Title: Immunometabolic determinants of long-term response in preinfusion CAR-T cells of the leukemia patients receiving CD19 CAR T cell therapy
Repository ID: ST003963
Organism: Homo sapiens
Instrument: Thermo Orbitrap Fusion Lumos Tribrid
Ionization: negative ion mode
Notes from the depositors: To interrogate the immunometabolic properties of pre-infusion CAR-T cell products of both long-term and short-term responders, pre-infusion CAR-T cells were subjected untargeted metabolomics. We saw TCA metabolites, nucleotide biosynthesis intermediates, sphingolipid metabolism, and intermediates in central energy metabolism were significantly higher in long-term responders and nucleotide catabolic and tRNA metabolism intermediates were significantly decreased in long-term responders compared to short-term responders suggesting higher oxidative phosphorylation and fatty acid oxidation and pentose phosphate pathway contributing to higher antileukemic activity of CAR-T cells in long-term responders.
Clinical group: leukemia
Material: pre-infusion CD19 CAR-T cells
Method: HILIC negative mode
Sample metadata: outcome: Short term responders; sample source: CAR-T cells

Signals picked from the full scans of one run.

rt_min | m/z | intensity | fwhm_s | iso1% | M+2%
11.46 | 124.0405 | 1.8e5 | 9 | - | -
11.46 | 94.0298 | 1.2e5 | 118 | - | -
11.46 | 174.9925 | 3.0e4 | 37 | - | -
11.47 | 98.0248 | 2.3e5 | 14 | - | -
11.47 | 106.0411 | 2.2e5 | 29 | 7 | -
11.47 | 83.0251 | 1.8e5 | 10 | - | -
11.48 | 115.0401 | 2.6e5 | 126 | - | -
11.48 | 91.0302 | 2.0e5 | 24 | 6 | -
11.48 | 87.0088 | 2.4e5 | 5 | - | -
11.48 | 95.0251 | 2.4e5 | 18 | - | -
11.48 | 110.0360 | 4.2e4 | 103 | - | -
11.48 | 147.0200 | 2.8e4 | 134 | - | -
11.49 | 128.0354 | 1.9e5 | 34 | - | -
11.49 | 123.0219 | 6.5e4 | 66 | - | -
11.49 | 130.0510 | 5.3e4 | 106 | - | -
11.49 | 150.0674 | 2.6e4 | 94 | - | -
11.50 | 124.0405 | 1.9e5 | 26 | 9 | -
11.50 | 233.9784 | 1.3e5 | 91 | - | -
11.50 | 218.0064 | 9.3e4 | 39 | 21 | -
11.50 | 249.9781 | 4.2e4 | 31 | - | -
11.50 | 139.0513 | 4.1e4 | 97 | - | -
11.50 | 169.0618 | 3.9e4 | 49 | - | -
11.50 | 118.0411 | 3.4e4 | 122 | - | -
11.50 | 126.0310 | 3.1e4 | 119 | - | -
11.50 | 165.0669 | 2.8e4 | 75 | - | -
11.50 | 202.0297 | 2.7e4 | 9 | - | -
11.51 | 114.0197 | 1.8e5 | 29 | - | -
11.51 | 202.0900 | 1.4e5 | 11 | - | -
11.51 | 123.0564 | 4.8e4 | 113 | - | -
11.51 | 374.9922 | 3.7e4 | 31 | - | -
11.52 | 110.0248 | 1.0e5 | 126 | - | -
11.53 | 122.0248 | 1.7e5 | 58 | - | -
11.53 | 87.0200 | 3.9e4 | 84 | - | -
11.55 | 230.9800 | 1.1e5 | 101 | - | -
11.55 | 118.0299 | 6.8e4 | 171 | - | -
11.56 | 202.0601 | 7.3e4 | 7 | - | -
11.56 | 382.8825 | 3.4e4 | 58 | - | -
11.56 | 416.0224 | 2.6e4 | 77 | - | -
11.57 | 72.0091 | 2.6e4 | 106 | - | -
11.57 | 314.9786 | 1.1e5 | 67 | 12 | -
11.57 | 390.9648 | 8.7e4 | 33 | - | -
11.57 | 276.9406 | 7.5e4 | 43 | - | -
11.57 | 218.9597 | 4.1e4 | 69 | - | -
11.58 | 114.0197 | 1.7e5 | 7 | - | -
11.58 | 254.9590 | 1.1e5 | 55 | - | -
11.58 | 299.0062 | 9.9e4 | 39 | - | -
11.58 | 215.9599 | 6.8e4 | 100 | - | -
11.58 | 325.1843 | 4.2e4 | 8 | 27 | -
11.58 | 184.8867 | 3.9e4 | 36 | - | -
11.58 | 202.9871 | 3.6e4 | 38 | - | -
11.58 | 358.9442 | 2.5e4 | 22 | - | -
11.59 | 87.0088 | 2.3e5 | 4 | - | -
11.59 | 374.9164 | 3.9e4 | 66 | - | -
11.59 | 188.9858 | 3.2e4 | 59 | - | -
11.59 | 236.9484 | 3.2e4 | 42 | - | -
11.59 | 244.8977 | 2.6e4 | 27 | - | -
11.60 | 91.0302 | 1.7e5 | 7 | - | -
11.60 | 208.9307 | 6.0e4 | 33 | - | -
11.62 | 88.0041 | 2.7e5 | 14 | - | -
11.63 | 87.0088 | 2.1e5 | 8 | - | -
11.63 | 186.8656 | 3.5e4 | 23 | - | -
11.63 | 192.9588 | 3.0e4 | 37 | - | -
11.63 | 202.4725 | 2.6e4 | 4 | - | -
11.64 | 202.0900 | 1.4e5 | 6 | - | -
11.64 | 170.8333 | 1.1e5 | 64 | - | -
11.65 | 168.8363 | 7.0e4 | 62 | - | -
11.67 | 160.8421 | 2.5e5 | 46 | - | -
11.67 | 164.8362 | 8.4e4 | 36 | - | -
11.67 | 186.8838 | 2.8e4 | 23 | - | -
11.67 | 172.8305 | 6.3e4 | 61 | - | -
11.67 | 202.4757 | 2.8e4 | 11 | - | -
11.68 | 132.8679 | 4.6e4 | 17 | - | -
11.69 | 282.9577 | 3.0e4 | 24 | - | -
11.71 | 116.9286 | 1.5e5 | 9 | - | -
11.73 | 179.0381 | 4.7e4 | 4 | - | -
11.76 | 91.0302 | 1.6e5 | 70 | - | -
11.77 | 202.4729 | 2.6e4 | 15 | - | -
11.78 | 95.0251 | 1.9e5 | 62 | - | -
11.79 | 162.8392 | 2.6e5 | 45 | - | -
11.80 | 112.9993 | 2.8e5 | 11 | - | -
11.80 | 336.8876 | 4.4e4 | 26 | - | -
11.85 | 314.9056 | 2.7e4 | 24 | - | -
11.86 | 88.0041 | 2.3e5 | 4 | - | -
11.87 | 85.0044 | 2.2e5 | 28 | - | -
11.90 | 202.0464 | 3.0e4 | 10 | - | -
11.90 | 201.6825 | 3.0e4 | 15 | - | -
11.91 | 265.9288 | 2.9e4 | 47 | - | -
11.92 | 202.0580 | 5.0e4 | 3 | - | -
11.95 | 154.9284 | 7.3e4 | 48 | - | -
11.97 | 334.8731 | 5.5e4 | 30 | - | -
11.97 | 338.8987 | 2.5e4 | 31 | - | -
11.98 | 213.8797 | 4.5e4 | 50 | - | -
11.98 | 201.6856 | 3.0e4 | 10 | - | -
11.99 | 147.0120 | 9.9e4 | 64 | - | -
11.99 | 243.0062 | 6.2e4 | 259 | - | -
11.99 | 156.9253 | 2.7e4 | 41 | - | -
11.99 | 112.9893 | 2.6e4 | 7 | - | -
12.02 | 112.9993 | 2.7e5 | 7 | - | -
12.02 | 274.8873 | 2.9e4 | 35 | - | -
12.03 | 202.4758 | 2.7e4 | 13 | - | -
12.06 | 189.8582 | 6.0e4 | 58 | - | -
12.07 | 177.9033 | 2.8e4 | 37 | - | -
12.08 | 119.0171 | 2.4e5 | 20 | - | -
12.09 | 198.9838 | 3.7e4 | 43 | - | -
12.11 | 112.9993 | 2.5e5 | 4 | - | -
12.11 | 202.0899 | 1.6e5 | 8 | - | -
12.13 | 181.9474 | 5.9e4 | 60 | - | -
12.14 | 187.8612 | 9.0e4 | 59 | - | -
12.14 | 210.9314 | 6.0e4 | 76 | - | -
12.15 | 202.0477 | 2.7e4 | 5 | - | -
12.19 | 88.0040 | 2.1e5 | 3 | - | -
12.21 | 111.0201 | 2.7e5 | 3 | - | -
12.21 | 201.6825 | 2.6e4 | 20 | - | -
12.24 | 370.8689 | 4.3e4 | 25 | 33 | -
12.25 | 112.9992 | 2.5e5 | 23 | - | -
12.25 | 202.4749 | 3.4e4 | 21 | - | -
12.26 | 314.8734 | 2.7e4 | 61 | - | -
12.26 | 214.8797 | 2.6e4 | 51 | - | -
12.27 | 202.0508 | 4.3e4 | 11 | - | -
12.29 | 202.0612 | 7.7e4 | 47 | - | -
12.33 | 111.0201 | 2.5e5 | 30 | - | -
12.34 | 434.8614 | 4.1e4 | 83 | - | -
12.40 | 202.0899 | 1.6e5 | 13 | - | -
12.41 | 254.9066 | 2.6e4 | 73 | - | -
12.45 | 257.8191 | 2.8e4 | 105 | - | -
12.47 | 202.0518 | 3.1e4 | 3 | - | -
12.52 | 255.8221 | 2.9e4 | 67 | - | -
12.55 | 202.0574 | 4.6e4 | 7 | - | -
12.56 | 202.4750 | 3.7e4 | 8 | - | -
12.66 | 202.0899 | 1.6e5 | 13 | - | -
12.66 | 112.9887 | 5.9e4 | 14 | - | -
12.66 | 201.6829 | 3.2e4 | 13 | - | -
12.71 | 202.4741 | 3.1e4 | 18 | - | -
12.73 | 202.0612 | 7.7e4 | 26 | - | -
12.86 | 112.9992 | 2.2e5 | 12 | - | -
12.89 | 202.4732 | 3.6e4 | 5 | - | -
12.91 | 201.9066 | 2.6e4 | 87 | - | -
12.93 | 202.0604 | 5.4e4 | 3 | - | -
13.01 | 112.9892 | 6.5e4 | 10 | - | -
13.02 | 111.0201 | 2.5e5 | 10 | - | -
13.05 | 136.8917 | 2.7e4 | 108 | - | -
13.06 | 202.0895 | 1.8e5 | 13 | - | -
13.08 | 202.0643 | 2.1e5 | 25 | - | -
13.08 | 202.4741 | 3.3e4 | 14 | - | -
13.09 | 116.9343 | 2.8e4 | 4 | - | -
13.10 | 202.0518 | 2.9e4 | 4 | - | -
13.15 | 202.0896 | 2.0e5 | 7 | - | -
13.15 | 116.9342 | 2.8e4 | 6 | - | -
13.16 | 112.9892 | 7.1e4 | 4 | - | -
13.16 | 201.6848 | 4.2e4 | 14 | - | -
13.17 | 112.9992 | 2.3e5 | 15 | - | -
13.22 | 202.0895 | 1.7e5 | 5 | - | -
13.24 | 202.1056 | 2.6e4 | 39 | - | -
13.25 | 91.0302 | 1.2e5 | 26 | - | -
13.26 | 116.9343 | 3.0e4 | 3 | - | -
13.30 | 116.9343 | 3.0e4 | 3 | - | -
13.32 | 202.0612 | 9.9e4 | 27 | - | -
13.32 | 112.9815 | 2.6e4 | 17 | - | -
13.35 | 202.0476 | 3.9e4 | 4 | - | -
13.38 | 202.0995 | 9.8e4 | 2 | - | -
13.38 | 112.9892 | 8.0e4 | 2 | - | -
13.38 | 112.9881 | 6.2e4 | 4 | - | -
13.38 | 202.0533 | 5.8e4 | 10 | - | -
13.38 | 202.4741 | 4.0e4 | 8 | 57 | -
13.38 | 155.0093 | 2.9e4 | 6 | - | -
13.43 | 169.8340 | 3.0e4 | 74 | - | -
13.47 | 112.9992 | 2.2e5 | 16 | - | -
13.47 | 149.9447 | 2.6e4 | 79 | - | -
13.49 | 202.0472 | 4.3e4 | 5 | - | -
13.50 | 202.0883 | 1.7e5 | 17 | - | -
13.50 | 202.1090 | 2.6e4 | 10 | - | -
13.52 | 178.2918 | 3.3e4 | 6 | - | -
13.52 | 202.0421 | 3.1e4 | 9 | - | -
13.58 | 115.0401 | 1.9e5 | 40 | - | -
13.60 | 116.9344 | 4.5e4 | 13 | - | -
13.62 | 202.0589 | 7.3e4 | 6 | - | -
13.62 | 202.4754 | 4.2e4 | 9 | - | -
13.65 | 195.9061 | 4.2e4 | 88 | - | -
13.66 | 202.0644 | 2.3e5 | 29 | - | -
13.70 | 202.0898 | 2.6e5 | 18 | - | -
13.71 | 201.3522 | 3.1e4 | 27 | - | -
13.71 | 202.8093 | 2.9e4 | 26 | - | -
13.74 | 201.6866 | 3.8e4 | 5 | - | -
13.74 | 202.0272 | 3.4e4 | 9 | - | -
13.79 | 112.9892 | 8.7e4 | 2 | - | -
13.81 | 202.0543 | 5.7e4 | 3 | - | -
13.81 | 202.1097 | 3.4e4 | 6 | - | -
13.83 | 202.0609 | 1.4e5 | 7 | - | -
13.83 | 202.1025 | 5.4e4 | 8 | - | -
13.84 | 202.0581 | 9.9e4 | 5 | - | -
13.84 | 202.4751 | 6.1e4 | 4 | - | -
13.84 | 136.8629 | 2.7e4 | 8 | - | -
13.84 | 166.0227 | 2.5e4 | 63 | - | -
13.86 | 112.9895 | 8.8e4 | 6 | - | -
13.88 | 116.9344 | 4.2e4 | 23 | - | -
13.88 | 125.9000 | 3.8e4 | 116 | - | -
13.88 | 155.0091 | 3.1e4 | 6 | - | -
13.91 | 115.0401 | 2.0e5 | 27 | - | -
13.92 | 202.0451 | 4.6e4 | 3 | - | -
13.94 | 202.4719 | 3.3e4 | 5 | - | -
13.96 | 112.9992 | 2.3e5 | 41 | - | -
13.96 | 202.0497 | 2.7e4 | 7 | - | -
13.96 | 178.2931 | 2.7e4 | 5 | - | -
13.98 | 202.0613 | 8.2e4 | 5 | - | -
14.02 | 202.0995 | 8.8e4 | 4 | - | -
14.04 | 91.0302 | 1.2e5 | 91 | - | -
14.04 | 288.0021 | 2.8e4 | 7 | - | -
14.07 | 155.0093 | 2.7e4 | 8 | - | -
14.10 | 113.9942 | 3.2e4 | 13 | - | -
14.14 | 202.0526 | 5.1e4 | 10 | - | -
14.15 | 115.0400 | 1.9e5 | 8 | - | -
14.15 | 202.0567 | 1.2e5 | 10 | - | -
14.15 | 202.0475 | 7.7e4 | 3 | - | -
14.15 | 202.4750 | 5.8e4 | 3 | - | -
14.16 | 165.0556 | 2.8e4 | 88 | - | -
14.17 | 202.1087 | 2.7e4 | 7 | - | -
14.20 | 202.0897 | 2.4e5 | 4 | - | -
14.21 | 201.6851 | 6.0e4 | 22 | - | -
14.21 | 178.2921 | 3.5e4 | 18 | - | -
14.21 | 202.0644 | 2.8e5 | 31 | - | -
14.21 | 202.0610 | 1.6e5 | 11 | - | -
14.23 | 202.0486 | 5.0e4 | 5 | - | -
14.25 | 112.9991 | 2.2e5 | 4 | - | -
14.25 | 113.9942 | 6.8e4 | 10 | - | -
14.25 | 202.4722 | 4.0e4 | 5 | - | -
14.25 | 202.8091 | 2.6e4 | 9 | - | -
14.28 | 116.9344 | 4.0e4 | 22 | - | -
14.29 | 115.0400 | 1.9e5 | 3 | - | -
14.33 | 287.9780 | 3.3e4 | 9 | - | -
14.34 | 113.9942 | 7.9e4 | 3 | - | -
14.34 | 85.0059 | 2.9e4 | 9 | - | -
14.35 | 112.9901 | 7.4e4 | 13 | - | -
14.35 | 85.0066 | 2.7e4 | 9 | - | -
14.38 | 202.0512 | 5.3e4 | 5 | - | -
14.42 | 201.6860 | 6.4e4 | 2 | - | -
14.43 | 202.0415 | 2.6e4 | 4 | - | -
14.45 | 115.0400 | 2.0e5 | 8 | - | -
14.50 | 202.0643 | 2.8e5 | 22 | - | -
14.50 | 202.8092 | 2.5e4 | 11 | - | -
14.51 | 89.8136 | 2.6e4 | 20 | - | -
14.52 | 202.0531 | 7.1e4 | 7 | - | -
14.52 | 201.3523 | 2.7e4 | 7 | - | -
14.53 | 202.0466 | 4.9e4 | 6 | - | -
14.53 | 155.0091 | 2.9e4 | 11 | - | -
14.53 | 288.0130 | 2.5e4 | 4 | - | -
14.54 | 342.9995 | 2.5e4 | 24 | - | -
14.64 | 202.0486 | 3.8e4 | 6 | - | -
14.66 | 93.0094 | 2.1e5 | 132 | - | -
14.66 | 116.9342 | 3.6e4 | 7 | - | -
14.67 | 115.0401 | 2.0e5 | 18 | - | -
14.69 | 202.0898 | 2.5e5 | 3 | - | -
14.69 | 112.9896 | 8.2e4 | 2 | - | -
14.70 | 202.4725 | 4.2e4 | 13 | - | -
14.71 | 202.0612 | 1.9e5 | 25 | - | -
14.71 | 116.9343 | 4.5e4 | 4 | - | -
14.71 | 287.9780 | 4.5e4 | 13 | - | -
14.71 | 155.0089 | 2.7e4 | 4 | - | -
14.75 | 288.0021 | 4.5e4 | 6 | - | -
14.75 | 85.0059 | 3.0e4 | 3 | - | -
14.75 | 155.0053 | 2.7e4 | 3 | - | -
14.75 | 199.0619 | 2.5e4 | 76 | - | -
14.76 | 112.9902 | 1.1e5 | 4 | - | -
14.76 | 112.9913 | 5.8e4 | 3 | - | -
14.77 | 112.9892 | 1.1e5 | 3 | - | -
14.77 | 202.0994 | 1.0e5 | 5 | - | -
14.77 | 202.0467 | 4.6e4 | 9 | - | -
14.79 | 115.0400 | 2.2e5 | 7 | - | -
14.79 | 149.9447 | 2.6e4 | 24 | - | -
14.82 | 202.0579 | 9.8e4 | 3 | - | -
14.83 | 112.9811 | 4.2e4 | 3 | - | -
14.84 | 287.9779 | 3.9e4 | 5 | - | -
14.88 | 116.9344 | 4.0e4 | 12 | - | -
14.88 | 202.8094 | 3.9e4 | 20 | - | -
14.88 | 288.0130 | 3.0e4 | 6 | - | -
14.89 | 250.9816 | 5.9e4 | 3 | - | -
14.92 | 115.0764 | 2.8e4 | 118 | - | -
14.95 | 326.1107 | 2.7e4 | 106 | - | -
